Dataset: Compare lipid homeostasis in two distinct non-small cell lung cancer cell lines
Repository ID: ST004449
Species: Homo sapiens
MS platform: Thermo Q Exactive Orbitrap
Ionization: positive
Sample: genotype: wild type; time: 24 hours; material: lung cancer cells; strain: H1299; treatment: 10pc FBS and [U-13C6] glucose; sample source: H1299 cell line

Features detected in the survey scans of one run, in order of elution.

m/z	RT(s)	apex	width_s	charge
685.6673	964	4.0e5	8	1
846.2938	964	3.5e5	6	1
927.8075	965	2.0e6	16	-
618.6189	965	6.9e5	6	1
634.5768	965	6.2e5	7	1
631.5668	965	4.5e5	7	1
682.6574	965	3.8e5	7	-
679.6472	965	3.7e5	7	-
620.6255	965	3.1e5	6	1
948.7270	965	3.1e5	7	-
636.5835	966	6.8e5	7	1
660.5935	966	4.8e5	6	1
675.6028	966	3.6e5	6	1
949.7296	966	3.3e5	7	1
672.6333	966	3.1e5	5	1
926.8033	967	2.3e6	15	-
750.7130	967	6.5e5	35	1
548.5407	967	1.5e6	6	1
829.7166	967	7.1e5	8	1
900.7248	967	5.1e5	20	-
902.7315	967	4.8e5	20	1
992.9860	968	3.7e5	36	1
894.6968	969	3.4e5	8	-
974.9257	973	2.3e6	42	1
923.7220	973	7.5e5	8	-
929.7416	973	6.4e5	8	1
924.7251	974	9.3e5	8	-
926.7320	974	9.2e5	8	1
925.7284	974	9.2e5	8	-
920.7118	974	7.7e5	8	1
757.6404	974	4.7e5	6	1
756.6354	974	4.5e5	7	-
961.8204	974	3.0e5	40	1
854.7007	976	3.1e5	9	1
687.6523	977	3.4e5	6	1
973.9225	977	4.6e5	42	-
689.6589	977	3.9e5	6	1
677.6186	977	3.4e5	6	1
870.7403	978	3.0e6	11	1
899.7214	978	4.4e5	20	-
